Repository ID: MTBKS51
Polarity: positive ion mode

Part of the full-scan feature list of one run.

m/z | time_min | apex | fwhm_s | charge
559.482 | 15.72 | 7.1e1 | 11 | -
664.653 | 15.72 | 7.1e1 | 14 | -
663.462 | 15.72 | 4.7e1 | 12 | -
291.247 | 15.72 | 4.4e1 | 5 | -
695.616 | 15.72 | 4.0e1 | 4 | -
597.608 | 15.72 | 3.7e1 | 6 | -
684.208 | 15.72 | 3.0e1 | 3 | -
335.274 | 15.73 | 9.7e1 | 35 | -
630.586 | 15.73 | 6.0e1 | 2 | -
474.381 | 15.73 | 5.7e1 | 5 | -
707.495 | 15.73 | 5.4e1 | 11 | -
595.592 | 15.73 | 5.1e1 | 5 | -
336.301 | 15.73 | 3.6e1 | 8 | -
594.581 | 15.74 | 1.3e2 | 11 | -
492.442 | 15.74 | 1.2e2 | 44 | -
551.519 | 15.74 | 1.1e2 | 8 | -
512.397 | 15.74 | 9.4e1 | 6 | -
490.421 | 15.74 | 9.2e1 | 10 | -
660.627 | 15.74 | 7.9e1 | 30 | -
436.378 | 15.74 | 7.3e1 | 2 | -
659.515 | 15.74 | 5.7e1 | 7 | -
583.590 | 15.74 | 4.2e1 | 12 | -
393.310 | 15.74 | 4.1e1 | 3 | -
494.798 | 15.74 | 3.5e1 | 3 | -
573.461 | 15.75 | 1.1e2 | 4 | -
546.491 | 15.75 | 1.1e2 | 21 | -
495.451 | 15.75 | 1.0e2 | 15 | -
182.962 | 15.75 | 9.8e1 | 25 | -
499.394 | 15.75 | 8.9e1 | 6 | -
669.283 | 15.75 | 8.0e1 | 7 | 1
607.578 | 15.75 | 7.8e1 | 4 | -
626.553 | 15.75 | 7.2e1 | 7 | -
462.394 | 15.75 | 6.4e1 | 7 | -
634.609 | 15.75 | 1.1e2 | 9 | -
544.465 | 15.75 | 1.0e2 | 22 | -
467.421 | 15.75 | 9.0e1 | 10 | -
596.595 | 15.75 | 8.9e1 | 4 | -
624.631 | 15.75 | 8.5e1 | 3 | -
649.623 | 15.75 | 5.8e1 | 7 | -
596.483 | 15.75 | 5.0e1 | 3 | -
394.344 | 15.75 | 4.8e1 | 3 | -
684.612 | 15.75 | 4.4e1 | 4 | -
413.378 | 15.75 | 3.6e1 | 4 | -
526.525 | 15.76 | 1.0e2 | 12 | -
557.448 | 15.76 | 9.3e1 | 10 | -
380.320 | 15.76 | 7.0e1 | 5 | -
643.542 | 15.76 | 5.9e1 | 3 | -
568.451 | 15.76 | 5.8e1 | 4 | -
623.606 | 15.76 | 5.5e1 | 5 | -
645.599 | 15.76 | 5.1e1 | 7 | -
639.516 | 15.76 | 5.0e1 | 4 | -
679.443 | 15.76 | 3.1e1 | 6 | -
466.419 | 15.77 | 1.1e2 | 9 | -
545.458 | 15.77 | 8.7e1 | 5 | -
457.342 | 15.77 | 6.2e1 | 5 | -
448.366 | 15.77 | 5.7e1 | 9 | -
458.349 | 15.77 | 3.7e1 | 5 | -
537.499 | 15.78 | 1.1e2 | 6 | -
357.258 | 15.78 | 8.6e1 | 7 | -
243.882 | 15.78 | 8.5e1 | 20 | -
629.532 | 15.78 | 7.6e1 | 3 | -
367.302 | 15.78 | 4.9e1 | 5 | -
506.457 | 15.79 | 1.2e2 | 12 | -
480.432 | 15.79 | 1.2e2 | 16 | -
568.569 | 15.79 | 9.4e1 | 9 | -
484.479 | 15.79 | 7.8e1 | 20 | -
674.648 | 15.79 | 7.2e1 | 8 | -
664.664 | 15.79 | 6.8e1 | 6 | -
469.353 | 15.79 | 6.6e1 | 7 | -
635.616 | 15.79 | 6.0e1 | 15 | -
351.263 | 15.79 | 5.3e1 | 6 | -
690.674 | 15.79 | 5.0e1 | 6 | -
420.346 | 15.79 | 4.2e1 | 11 | -
663.654 | 15.79 | 3.9e1 | 4 | -
625.638 | 15.79 | 3.9e1 | 5 | -
513.519 | 15.79 | 3.7e1 | 9 | -
602.538 | 15.80 | 1.3e2 | 6 | -
477.404 | 15.80 | 1.2e2 | 4 | -
481.430 | 15.80 | 1.2e2 | 3 | -
584.488 | 15.80 | 1.0e2 | 4 | -
504.435 | 15.80 | 1.0e2 | 15 | -
656.557 | 15.80 | 9.8e1 | 8 | -
616.463 | 15.80 | 9.5e1 | 9 | -
553.546 | 15.80 | 7.8e1 | 7 | -
581.569 | 15.80 | 7.4e1 | 4 | -
616.574 | 15.80 | 7.4e1 | 6 | -
488.394 | 15.80 | 6.9e1 | 10 | -
553.435 | 15.80 | 5.5e1 | 6 | -
663.459 | 15.80 | 5.4e1 | 7 | -
740.652 | 15.80 | 4.2e1 | 4 | -
402.283 | 15.80 | 4.1e1 | 4 | -
503.417 | 15.80 | 1.3e2 | 12 | -
571.460 | 15.80 | 1.2e2 | 3 | -
537.507 | 15.80 | 1.1e2 | 13 | -
421.342 | 15.80 | 1.1e2 | 3 | -
438.382 | 15.80 | 1.0e2 | 4 | -
692.632 | 15.80 | 1.0e2 | 4 | -
577.535 | 15.80 | 9.4e1 | 4 | -
353.282 | 15.80 | 6.4e1 | 6 | -
698.613 | 15.80 | 6.3e1 | 6 | -
